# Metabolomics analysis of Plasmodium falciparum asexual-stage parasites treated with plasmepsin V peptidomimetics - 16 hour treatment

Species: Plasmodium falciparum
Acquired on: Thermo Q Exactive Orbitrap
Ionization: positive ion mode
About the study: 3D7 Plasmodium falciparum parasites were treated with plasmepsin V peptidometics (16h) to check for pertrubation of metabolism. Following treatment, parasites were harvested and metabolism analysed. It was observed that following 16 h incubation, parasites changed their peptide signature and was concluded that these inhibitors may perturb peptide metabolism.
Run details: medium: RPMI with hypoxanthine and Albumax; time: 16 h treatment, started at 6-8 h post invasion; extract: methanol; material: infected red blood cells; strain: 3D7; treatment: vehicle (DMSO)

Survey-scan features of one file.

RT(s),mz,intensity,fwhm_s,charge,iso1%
40,340.328,5.1e4,15,2,27
41,958.284,4.5e4,13,-,-
42,128.935,7.2e4,17,-,-
42,128.969,5.8e4,16,-,-
42,782.773,4.0e4,7,-,-
43,227.213,4.1e4,10,-,-
43,453.449,3.9e4,15,-,-
45,128.939,3.7e4,5,-,-
45,928.754,5.1e4,8,-,-
46,227.199,4.7e4,10,-,-
47,1242.701,4.6e4,14,-,-
47,435.855,4.1e4,7,-,-
49,1125.744,3.7e4,11,-,-
50,801.310,4.7e4,16,-,-
51,682.517,4.6e4,37,-,-
51,329.005,4.2e4,10,-,-
52,874.301,3.8e4,12,-,-
52,665.817,3.7e4,12,-,-
53,456.351,5.1e4,29,-,-
53,497.855,3.9e4,12,-,-
54,612.835,5.7e4,10,-,-
54,453.276,5.3e4,42,-,-
54,128.943,5.2e4,13,-,-
54,801.812,5.0e4,27,-,-
54,696.816,4.9e4,9,-,-
54,227.151,4.8e4,13,-,-
54,499.826,4.2e4,10,-,-
55,1074.736,6.6e4,50,-,-
57,1011.764,4.3e4,13,-,-
57,959.753,3.7e4,15,-,-
59,128.962,5.1e4,7,-,-
59,927.285,4.9e4,9,-,-
60,362.742,1.1e5,11,-,-
60,539.848,4.9e4,12,-,-
60,464.834,4.5e4,8,-,-
61,226.180,3.7e4,5,-,-
62,413.288,4.0e4,15,-,-
65,864.783,5.3e4,13,-,-
65,128.963,4.8e4,8,-,-
65,833.783,4.0e4,9,-,-
68,1178.732,6.9e4,14,-,-
68,1063.747,6.7e4,10,-,-
68,128.936,3.7e4,6,-,-
69,128.963,4.9e4,20,-,-
71,495.882,4.2e4,8,-,-
72,393.863,7.1e4,19,-,-
72,236.922,3.9e4,11,-,-
73,435.855,4.5e4,18,-,-
75,506.873,9.4e4,5,-,-
75,128.972,5.5e4,9,-,-
75,780.804,4.7e4,12,-,-
75,833.784,4.4e4,4,-,-
75,342.265,4.1e4,6,-,-
75,695.849,4.0e4,9,-,-
76,227.138,3.9e4,14,-,-
78,801.311,4.6e4,4,-,-
79,698.794,6.4e4,18,-,-
79,1147.728,4.8e4,22,-,-
80,517.865,5.1e4,23,-,-
81,128.936,5.4e4,20,-,-
82,927.782,4.1e4,10,-,-
83,227.152,4.0e4,18,-,-
84,453.277,5.4e4,23,-,-
84,128.943,4.6e4,26,-,-
84,928.754,3.9e4,7,-,-
86,317.171,4.7e4,5,-,-
86,832.310,4.6e4,12,-,-
86,706.337,3.6e4,17,-,-
87,464.834,4.4e4,19,2,82
89,340.302,6.5e4,63,-,-
89,128.963,4.5e4,7,-,-
91,475.873,5.5e4,12,-,-
91,717.329,4.4e4,13,-,-
91,128.943,4.1e4,13,-,-
92,128.970,5.4e4,16,-,-
92,453.409,4.4e4,8,-,-
92,340.327,4.3e4,8,-,-
93,128.963,5.2e4,21,-,-
93,1011.266,5.1e4,10,-,-
93,675.338,4.3e4,16,-,-
93,340.203,4.0e4,14,-,-
94,1032.750,5.4e4,11,-,-
96,707.809,4.8e4,5,-,-
97,227.138,3.7e4,9,-,-
99,927.283,4.4e4,18,-,-
100,130.966,7.8e4,33,-,-
100,340.339,4.2e4,13,-,-
100,173.080,4.0e4,6,-,-
101,696.816,5.8e4,13,-,-
101,495.882,5.0e4,5,-,-
101,832.813,4.8e4,6,-,-
101,785.473,4.3e4,9,-,-
101,185.042,3.8e4,16,-,-
104,759.318,5.2e4,12,-,-
105,195.065,4.2e4,10,-,-
106,352.754,4.0e4,30,-,-
106,499.827,4.0e4,17,-,-
107,199.169,4.2e4,16,-,-
107,1032.757,4.2e4,6,-,-
108,297.921,5.5e4,9,-,-
108,340.190,4.7e4,17,-,-
108,475.873,3.9e4,10,-,-
109,1147.727,4.5e4,10,-,-
109,927.781,4.1e4,13,-,-
111,268.104,6.7e4,57,-,-
111,1096.721,3.9e4,8,-,-
114,373.232,5.3e4,83,-,-
114,885.293,4.3e4,9,-,-
114,1231.709,4.2e4,12,-,-
114,1095.741,4.1e4,9,-,-
116,874.303,4.1e4,7,-,-
117,128.943,5.6e4,76,-,-
117,227.152,4.7e4,51,-,-
117,128.966,4.7e4,6,-,-
117,340.314,4.6e4,43,-,-
117,854.292,4.2e4,7,-,-
118,453.277,5.7e4,72,-,-
118,218.110,5.1e4,23,-,-
118,348.773,4.3e4,17,-,-
120,447.849,3.7e4,8,-,-
121,760.791,6.4e4,7,-,-
121,1083.754,5.8e4,8,-,-
122,207.124,4.5e4,25,-,-
123,466.844,6.5e4,36,-,-
123,780.800,5.5e4,25,-,-
123,843.300,5.3e4,6,-,-
123,1053.759,3.8e4,19,-,-
124,1011.764,4.0e4,15,-,-
125,128.966,3.7e4,12,-,-
125,655.831,3.7e4,7,-,-
126,549.868,4.5e4,6,-,-
126,1125.749,4.3e4,10,-,-
127,696.817,5.0e4,10,-,-
128,329.005,4.5e4,21,-,-
128,622.356,4.4e4,8,-,-
129,250.161,3.8e4,5,-,-
130,128.971,4.8e4,11,-,-
130,801.310,4.4e4,12,-,-
131,128.937,5.4e4,11,-,-
131,581.837,4.2e4,11,-,-
133,413.288,5.3e4,4,-,-
133,327.007,5.1e4,4,-,-
133,340.191,4.5e4,13,-,-
133,675.337,4.1e4,12,-,-
134,340.302,5.5e4,14,-,-
134,128.963,4.8e4,13,-,-
134,1012.739,4.1e4,18,-,-
134,611.866,4.1e4,18,-,-
134,832.812,3.8e4,6,-,-
136,495.883,5.1e4,9,-,-
138,1001.746,4.0e4,10,-,-
139,682.517,4.1e4,41,-,-
140,251.164,6.7e4,15,-,-
140,317.172,4.3e4,7,-,-
140,664.348,4.2e4,13,-,-
140,163.075,4.0e4,7,-,-
140,135.101,3.9e4,8,-,-
141,132.964,3.9e4,11,-,-
142,128.935,6.3e4,6,-,-
142,1125.745,4.7e4,12,-,-
142,770.310,4.1e4,5,-,-
142,539.846,3.8e4,7,-,-
142,166.975,3.8e4,7,-,-
143,1147.730,6.2e4,5,-,-
143,927.282,4.8e4,12,-,-
143,1032.749,4.4e4,12,-,-
144,169.949,4.3e4,17,-,-
145,340.225,6.1e4,29,-,-
145,874.300,4.7e4,4,-,-
145,341.885,4.3e4,18,-,-
146,128.945,6.3e4,13,-,-
146,466.843,5.4e4,7,-,-
146,499.827,4.2e4,15,-,-
146,791.791,3.8e4,6,-,-
147,128.938,3.8e4,14,-,-
148,128.963,6.8e4,27,-,-
149,158.154,4.6e4,8,-,-
149,969.775,4.4e4,12,-,-
150,235.921,7.7e4,80,-,-
150,506.873,5.2e4,18,-,-
151,185.042,4.7e4,15,-,-
152,717.329,4.6e4,11,-,-
154,1189.720,7.2e4,24,-,-
155,128.969,4.8e4,12,-,-
155,759.820,4.1e4,19,-,-
157,844.773,5.1e4,10,-,-
158,864.783,5.6e4,23,-,-
158,236.922,4.0e4,31,-,-
159,231.185,3.9e4,5,-,-
159,1053.256,4.0e4,9,-,-
160,581.836,4.8e4,23,-,-
160,475.873,4.1e4,9,-,-
162,790.320,4.9e4,11,-,-
163,1032.749,6.7e4,11,-,-
163,623.828,4.4e4,14,-,-
163,128.935,4.1e4,4,-,-
164,128.966,5.0e4,9,-,-
164,413.288,4.5e4,7,-,-
164,227.151,4.1e4,11,-,-
164,340.315,4.0e4,9,-,-
